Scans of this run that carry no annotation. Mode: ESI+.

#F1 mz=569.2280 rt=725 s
mz & RelativeIntensity \\
569.2316 & 1.00 \\
184.8813 & 0.13 \\
176.0644 & 0.13 \\
500.8901 & 0.12 \\
135.0030 & 0.12 \\
258.9163 & 0.12 \\
226.9557 & 0.11 \\
368.9420 & 0.11 \\
456.3270 & 0.10 \\
431.8617 & 0.10 \\
362.9193 & 0.10 \\
531.2549 & 0.10 \\
272.1500 & 0.09 \\
384.0205 & 0.09 \\
503.7671 & 0.08 \\
566.4758 & 0.08 \\
309.2773 & 0.08 \\
478.8498 & 0.08 \\
550.8450 & 0.08 \\
524.7612 & 0.07 \\
406.8452 & 0.07 \\
565.7702 & 0.07 \\

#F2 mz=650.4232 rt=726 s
mz & RelativeIntensity \\
650.4211 & 1.00 \\
633.6421 & 0.07 \\
264.2675 & 0.07 \\
630.6074 & 0.07 \\
207.9489 & 0.05 \\
374.3054 & 0.05 \\
514.8922 & 0.05 \\
266.2755 & 0.05 \\
592.7162 & 0.05 \\
270.9791 & 0.04 \\
387.2799 & 0.04 \\
282.2854 & 0.04 \\
581.8353 & 0.04 \\
242.9473 & 0.04 \\
631.6107 & 0.04 \\
616.7493 & 0.04 \\
647.9301 & 0.04 \\
386.9745 & 0.04 \\
566.9115 & 0.04 \\
608.5328 & 0.04 \\
591.1372 & 0.04 \\
648.1607 & 0.04 \\

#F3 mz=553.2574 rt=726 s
mz & RelativeIntensity \\
553.2573 & 1.00 \\
418.3457 & 0.14 \\
511.2722 & 0.11 \\
174.0553 & 0.11 \\
366.1947 & 0.10 \\
513.5383 & 0.09 \\
522.2885 & 0.09 \\
327.1973 & 0.09 \\
419.1790 & 0.08 \\
551.3307 & 0.08 \\
417.9184 & 0.08 \\
320.8672 & 0.08 \\
534.5627 & 0.08 \\
435.2015 & 0.07 \\
551.6299 & 0.07 \\
232.9096 & 0.07 \\
510.2832 & 0.07 \\
311.2965 & 0.07 \\
550.6334 & 0.07 \\
529.1102 & 0.06 \\
517.8271 & 0.06 \\
330.9193 & 0.06 \\

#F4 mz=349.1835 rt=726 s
mz & RelativeIntensity \\
349.1838 & 1.00 \\
300.9102 & 0.11 \\
244.8432 & 0.10 \\
230.1146 & 0.09 \\
309.2177 & 0.09 \\
310.0161 & 0.09 \\
328.2349 & 0.08 \\
291.8720 & 0.08 \\
330.7347 & 0.08 \\
303.1757 & 0.07 \\
347.2593 & 0.06 \\
311.2403 & 0.06 \\

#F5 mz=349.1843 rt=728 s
mz & RelativeIntensity \\
349.1822 & 1.00 \\
257.0175 & 0.11 \\
310.2124 & 0.11 \\
347.2593 & 0.10 \\
264.8809 & 0.08 \\
347.1666 & 0.08 \\
309.2141 & 0.08 \\
109.0643 & 0.07 \\
280.9031 & 0.07 \\
215.9803 & 0.07 \\
311.2227 & 0.07 \\
190.9127 & 0.06 \\
346.3105 & 0.04 \\

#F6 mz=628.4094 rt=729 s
mz & RelativeIntensity \\
628.4107 & 1.00 \\
135.0007 & 0.16 \\
549.9391 & 0.09 \\
560.7823 & 0.09 \\
334.9428 & 0.08 \\
230.9668 & 0.08 \\
177.0508 & 0.07 \\
406.9535 & 0.07 \\
395.1447 & 0.07 \\
520.7932 & 0.07 \\
226.9526 & 0.06 \\
607.0903 & 0.06 \\
495.8341 & 0.06 \\
475.1594 & 0.06 \\
146.9090 & 0.06 \\
262.9088 & 0.06 \\
133.0860 & 0.05 \\
424.8717 & 0.05 \\
513.3264 & 0.05 \\
383.2136 & 0.05 \\
396.9150 & 0.05 \\
596.5885 & 0.05 \\

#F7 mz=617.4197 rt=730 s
mz & RelativeIntensity \\
478.0009 & 1.00 \\
584.8877 & 0.75 \\
215.1476 & 0.74 \\
266.1716 & 0.74 \\
540.0037 & 0.74 \\
467.8992 & 0.68 \\
558.0203 & 0.68 \\
564.1192 & 0.62 \\
146.9814 & 0.61 \\
572.7311 & 0.58 \\
461.7763 & 0.56 \\
523.8361 & 0.56 \\
601.1714 & 0.56 \\
322.2519 & 0.55 \\
548.2369 & 0.55 \\
573.2408 & 0.55 \\
557.1755 & 0.54 \\
347.0887 & 0.53 \\
241.9711 & 0.52 \\
253.8686 & 0.52 \\
574.0416 & 0.52 \\
461.9645 & 0.51 \\

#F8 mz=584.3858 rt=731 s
mz & RelativeIntensity \\
584.3823 & 1.00 \\
566.4709 & 0.09 \\
582.0082 & 0.06 \\
366.7853 & 0.05 \\
582.5684 & 0.05 \\
366.8463 & 0.05 \\
265.1660 & 0.05 \\
473.8416 & 0.04 \\
475.9840 & 0.04 \\
574.3659 & 0.04 \\
292.9576 & 0.04 \\
582.2771 & 0.04 \\
546.0722 & 0.04 \\
494.7489 & 0.04 \\
544.1949 & 0.04 \\
545.3330 & 0.04 \\
228.9147 & 0.04 \\
454.8699 & 0.03 \\
551.4335 & 0.03 \\
573.3361 & 0.03 \\
400.9377 & 0.03 \\
521.2975 & 0.03 \\

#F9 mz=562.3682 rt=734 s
mz & RelativeIntensity \\
562.3693 & 1.00 \\
538.4904 & 0.12 \\
421.9192 & 0.11 \\
496.9915 & 0.10 \\
279.2279 & 0.09 \\
135.0007 & 0.09 \\
559.8449 & 0.08 \\
289.1584 & 0.08 \\
456.4035 & 0.08 \\
375.7777 & 0.08 \\
392.3291 & 0.08 \\
173.0800 & 0.07 \\
282.1487 & 0.07 \\
220.9309 & 0.07 \\
560.4337 & 0.07 \\
426.8632 & 0.07 \\
243.9348 & 0.07 \\
560.3960 & 0.07 \\
516.7952 & 0.06 \\
479.2287 & 0.06 \\
507.0466 & 0.06 \\
477.3528 & 0.06 \\

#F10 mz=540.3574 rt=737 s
mz & RelativeIntensity \\
540.3542 & 1.00 \\
226.9495 & 0.05 \\
537.3361 & 0.04 \\
378.2777 & 0.04 \\
282.2789 & 0.03 \\
510.3410 & 0.03 \\
156.0790 & 0.03 \\
216.9788 & 0.03 \\
301.9363 & 0.03 \\
320.8777 & 0.03 \\
538.3007 & 0.03 \\
538.3838 & 0.03 \\
400.9973 & 0.03 \\
184.9082 & 0.03 \\
206.9570 & 0.03 \\
288.8470 & 0.02 \\
377.2063 & 0.02 \\
242.8448 & 0.02 \\
452.9193 & 0.02 \\
529.3527 & 0.02 \\
293.9018 & 0.02 \\
460.7930 & 0.02 \\

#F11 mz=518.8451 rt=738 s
mz & RelativeIntensity \\
518.8421 & 1.00 \\
516.3911 & 0.24 \\
515.3798 & 0.23 \\
243.1518 & 0.21 \\
209.0955 & 0.18 \\
372.2865 & 0.17 \\
238.9713 & 0.15 \\
283.2595 & 0.14 \\
246.8558 & 0.14 \\
298.9042 & 0.13 \\
516.3154 & 0.13 \\
284.2552 & 0.12 \\
301.2278 & 0.12 \\
448.9720 & 0.12 \\
493.6603 & 0.11 \\
184.8866 & 0.11 \\
428.8022 & 0.10 \\
398.8799 & 0.10 \\
459.8664 & 0.10 \\
512.8438 & 0.10 \\
268.2438 & 0.08 \\
512.1184 & 0.08 \\

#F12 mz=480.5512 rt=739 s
mz & RelativeIntensity \\
480.5510 & 1.00 \\
257.0046 & 0.13 \\
436.2916 & 0.13 \\
478.2443 & 0.13 \\
466.3935 & 0.12 \\
184.8838 & 0.11 \\
478.4184 & 0.10 \\
344.8933 & 0.09 \\
446.2898 & 0.09 \\
396.8950 & 0.09 \\
226.9555 & 0.09 \\
172.1098 & 0.08 \\
270.3110 & 0.08 \\
254.9731 & 0.08 \\
477.1438 & 0.08 \\
342.8746 & 0.08 \\
252.1906 & 0.07 \\
174.9543 & 0.07 \\
381.3340 & 0.05 \\

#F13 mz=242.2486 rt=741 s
mz & RelativeIntensity \\
242.2482 & 1.00 \\
240.1956 & 0.34 \\
157.9919 & 0.15 \\
161.0307 & 0.13 \\
186.1281 & 0.11 \\
203.1347 & 0.10 \\
228.1234 & 0.08 \\

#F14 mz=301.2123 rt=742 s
mz & RelativeIntensity \\
301.2119 & 1.00 \\
258.2453 & 0.15 \\
240.2452 & 0.15 \\
109.0998 & 0.13 \\
155.1358 & 0.13 \\
276.2596 & 0.11 \\
234.9614 & 0.11 \\
203.1385 & 0.10 \\
256.0965 & 0.09 \\
268.0128 & 0.09 \\
233.2045 & 0.09 \\
124.1362 & 0.06 \\

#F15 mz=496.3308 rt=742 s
mz & RelativeIntensity \\
496.3286 & 1.00 \\
494.5633 & 0.16 \\
150.1275 & 0.07 \\
362.9330 & 0.06 \\
493.3514 & 0.06 \\
454.9551 & 0.05 \\
391.1751 & 0.05 \\
471.8036 & 0.05 \\
494.2581 & 0.04 \\
427.1559 & 0.04 \\
494.3598 & 0.04 \\
377.0285 & 0.04 \\
226.9486 & 0.04 \\
430.9050 & 0.04 \\
230.9669 & 0.04 \\
235.1353 & 0.04 \\
420.3389 & 0.04 \\
216.9167 & 0.03 \\
343.2289 & 0.03 \\
426.7570 & 0.03 \\
491.0908 & 0.03 \\
457.0545 & 0.03 \\

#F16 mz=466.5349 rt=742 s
mz & RelativeIntensity \\
466.5344 & 1.00 \\
109.1081 & 0.13 \\
446.3114 & 0.13 \\
244.9836 & 0.12 \\
287.1282 & 0.12 \\
150.0251 & 0.12 \\
424.1544 & 0.12 \\
141.9630 & 0.11 \\
265.9673 & 0.11 \\
206.1021 & 0.11 \\
362.8892 & 0.11 \\
103.0758 & 0.10 \\
326.2443 & 0.10 \\
286.3161 & 0.09 \\
425.2495 & 0.09 \\
242.2748 & 0.08 \\
286.8147 & 0.08 \\
420.7919 & 0.08 \\
437.4467 & 0.08 \\
194.9209 & 0.07 \\
214.2557 & 0.07 \\

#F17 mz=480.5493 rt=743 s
mz & RelativeIntensity \\
480.5496 & 1.00 \\
324.8796 & 0.09 \\
398.9359 & 0.09 \\
228.2648 & 0.08 \\
243.2981 & 0.07 \\
465.0625 & 0.07 \\
168.8954 & 0.06 \\
381.3227 & 0.06 \\
457.3268 & 0.06 \\
260.9474 & 0.06 \\
270.9792 & 0.06 \\
455.2224 & 0.06 \\
244.2924 & 0.05 \\
341.1598 & 0.05 \\
465.2385 & 0.05 \\
436.2860 & 0.05 \\
453.1993 & 0.05 \\
475.1033 & 0.05 \\
463.9302 & 0.05 \\
439.1924 & 0.04 \\
384.8049 & 0.04 \\
478.4450 & 0.04 \\

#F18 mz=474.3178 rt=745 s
mz & RelativeIntensity \\
474.3173 & 1.00 \\
200.9520 & 0.08 \\
322.7345 & 0.07 \\
270.9698 & 0.07 \\
407.3151 & 0.07 \\
370.2200 & 0.06 \\
407.9299 & 0.06 \\
184.8867 & 0.06 \\
236.9668 & 0.06 \\
351.1346 & 0.06 \\
472.3423 & 0.06 \\
336.9273 & 0.06 \\
471.3149 & 0.05 \\
413.2570 & 0.05 \\
471.3522 & 0.05 \\
400.9459 & 0.05 \\
212.9029 & 0.05 \\
453.4239 & 0.05 \\
469.2005 & 0.05 \\
320.8745 & 0.04 \\
226.9587 & 0.04 \\
409.1769 & 0.04 \\

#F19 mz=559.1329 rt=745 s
mz & RelativeIntensity \\
559.1287 & 1.00 \\
426.8103 & 0.14 \\
301.2143 & 0.11 \\
429.3427 & 0.11 \\
424.8842 & 0.10 \\
384.9650 & 0.09 \\
354.9038 & 0.08 \\
473.8418 & 0.08 \\
173.0695 & 0.06 \\
501.7592 & 0.06 \\
431.1632 & 0.05 \\
159.9970 & 0.05 \\

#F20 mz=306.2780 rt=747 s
mz & RelativeIntensity \\
306.2766 & 1.00 \\
203.8796 & 0.12 \\

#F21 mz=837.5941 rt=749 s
mz & RelativeIntensity \\
837.5902 & 1.00 \\
835.6650 & 0.57 \\
653.6013 & 0.23 \\
652.6009 & 0.12 \\
184.0746 & 0.12 \\
285.1218 & 0.12 \\
559.5107 & 0.12 \\
227.9612 & 0.12 \\
834.6452 & 0.12 \\
650.5923 & 0.11 \\
835.7416 & 0.11 \\
778.6154 & 0.10 \\
834.7120 & 0.10 \\
226.9572 & 0.09 \\
654.6077 & 0.08 \\
107.9718 & 0.08 \\
547.0541 & 0.08 \\
347.8865 & 0.08 \\
184.8867 & 0.08 \\
383.8373 & 0.08 \\
498.9056 & 0.08 \\
505.4034 & 0.07 \\

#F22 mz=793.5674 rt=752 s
mz & RelativeIntensity \\
793.5654 & 1.00 \\
135.0030 & 0.25 \\
184.0739 & 0.21 \\
174.0815 & 0.14 \\
390.8990 & 0.14 \\
612.1464 & 0.14 \\
120.9703 & 0.13 \\
252.8959 & 0.12 \\
728.7917 & 0.11 \\
346.8921 & 0.11 \\
173.0746 & 0.10 \\
790.6301 & 0.10 \\
733.7376 & 0.09 \\
250.2129 & 0.09 \\
789.6204 & 0.09 \\
781.7826 & 0.09 \\
535.3635 & 0.09 \\
661.1475 & 0.09 \\
149.1341 & 0.08 \\
421.8863 & 0.08 \\
649.9984 & 0.08 \\
791.4836 & 0.08 \\

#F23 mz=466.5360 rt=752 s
mz & RelativeIntensity \\
466.5328 & 1.00 \\
448.3355 & 0.12 \\
449.3306 & 0.12 \\
401.2843 & 0.12 \\
198.9339 & 0.11 \\
130.9980 & 0.11 \\
158.9589 & 0.11 \\
453.3387 & 0.10 \\
240.2714 & 0.09 \\
243.9440 & 0.08 \\
382.1817 & 0.08 \\
383.1784 & 0.08 \\
442.7946 & 0.08 \\
287.1481 & 0.07 \\
242.2838 & 0.07 \\
443.2260 & 0.07 \\
419.2130 & 0.07 \\
449.4276 & 0.07 \\
222.8666 & 0.06 \\
422.3197 & 0.06 \\
184.8866 & 0.05 \\
453.4955 & 0.04 \\

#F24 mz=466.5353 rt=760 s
mz & RelativeIntensity \\
466.5330 & 1.00 \\
447.8403 & 0.16 \\
437.2881 & 0.14 \\
173.0092 & 0.13 \\
432.7968 & 0.13 \\
107.9883 & 0.12 \\
107.9635 & 0.12 \\
151.9986 & 0.12 \\
152.9841 & 0.11 \\
265.1466 & 0.11 \\
381.3147 & 0.11 \\
226.9496 & 0.10 \\
154.9944 & 0.10 \\
158.9640 & 0.10 \\
327.7879 & 0.10 \\
128.9537 & 0.09 \\
243.9378 & 0.09 \\
329.1405 & 0.09 \\
397.0894 & 0.09 \\
329.1874 & 0.07 \\
399.0033 & 0.07 \\
399.3174 & 0.07 \\

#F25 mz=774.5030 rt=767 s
mz & RelativeIntensity \\
774.4990 & 1.00 \\
226.9524 & 0.22 \\
771.7768 & 0.16 \\
200.9489 & 0.14 \\
137.1109 & 0.13 \\
419.2540 & 0.13 \\
563.8121 & 0.13 \\
634.6104 & 0.13 \\
243.9392 & 0.12 \\
772.6893 & 0.12 \\
270.9800 & 0.12 \\
566.8878 & 0.12 \\
294.9370 & 0.11 \\
641.8353 & 0.11 \\
641.8756 & 0.11 \\
732.0032 & 0.11 \\
733.6086 & 0.11 \\
762.2965 & 0.11 \\
772.0256 & 0.11 \\
312.0344 & 0.10 \\
634.8692 & 0.10 \\
704.5040 & 0.10 \\

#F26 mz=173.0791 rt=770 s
mz & RelativeIntensity \\
173.0777 & 1.00 \\
158.0920 & 0.13 \\
125.9655 & 0.12 \\
146.0827 & 0.10 \\
116.9696 & 0.08 \\
120.0788 & 0.08 \\
145.0790 & 0.08 \\
159.0844 & 0.07 \\
160.0971 & 0.07 \\
158.9715 & 0.06 \\

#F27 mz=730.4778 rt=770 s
mz & RelativeIntensity \\
730.4731 & 1.00 \\
591.5673 & 0.30 \\
592.5699 & 0.09 \\
308.2926 & 0.06 \\
430.9109 & 0.06 \\
686.5226 & 0.06 \\
338.9576 & 0.06 \\
605.5466 & 0.06 \\
200.9489 & 0.06 \\
197.2266 & 0.06 \\
694.4716 & 0.06 \\
702.6826 & 0.06 \\
457.8416 & 0.05 \\
404.9125 & 0.05 \\
155.1828 & 0.05 \\
564.5305 & 0.05 \\
183.2153 & 0.05 \\
615.1390 & 0.05 \\
307.2994 & 0.05 \\
346.7921 & 0.05 \\
593.5684 & 0.05 \\
226.9586 & 0.05 \\

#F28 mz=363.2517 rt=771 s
mz & RelativeIntensity \\
363.2505 & 1.00 \\
226.9533 & 0.27 \\
158.9668 & 0.25 \\
139.0029 & 0.15 \\
150.0299 & 0.14 \\
240.0617 & 0.10 \\
302.2201 & 0.10 \\
133.9783 & 0.10 \\
149.0248 & 0.10 \\
161.0130 & 0.10 \\
361.0979 & 0.09 \\
339.0273 & 0.09 \\
320.2685 & 0.08 \\
284.8092 & 0.08 \\
296.8709 & 0.07 \\
244.9335 & 0.06 \\
349.2574 & 0.06 \\

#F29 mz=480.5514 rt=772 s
mz & RelativeIntensity \\
480.5482 & 1.00 \\
270.3079 & 0.10 \\
158.9630 & 0.06 \\
295.1555 & 0.06 \\
201.0251 & 0.06 \\
218.9180 & 0.06 \\
441.1337 & 0.05 \\
326.8878 & 0.05 \\
466.8366 & 0.05 \\
200.9517 & 0.05 \\
302.2581 & 0.05 \\
473.7896 & 0.04 \\
243.2949 & 0.04 \\
476.6834 & 0.04 \\
475.9146 & 0.04 \\
278.8987 & 0.04 \\
478.3752 & 0.04 \\
474.2662 & 0.03 \\
172.1178 & 0.03 \\
475.3200 & 0.03 \\
228.2677 & 0.03 \\
242.2963 & 0.03 \\

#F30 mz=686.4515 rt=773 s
mz & RelativeIntensity \\
686.4489 & 1.00 \\
265.1629 & 0.04 \\
333.9602 & 0.04 \\
683.9770 & 0.04 \\
503.8073 & 0.04 \\
675.4349 & 0.03 \\
216.9291 & 0.03 \\
664.2834 & 0.03 \\
360.2513 & 0.03 \\
683.6630 & 0.03 \\
115.0704 & 0.03 \\
396.8239 & 0.03 \\
644.0152 & 0.03 \\
683.5850 & 0.03 \\
665.1403 & 0.02 \\
619.8299 & 0.02 \\
259.9228 & 0.02 \\
683.5457 & 0.02 \\
681.9105 & 0.02 \\

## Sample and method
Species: Actinomyces sp. XH001
Instrument: maXis
Material: biofilm extract
Data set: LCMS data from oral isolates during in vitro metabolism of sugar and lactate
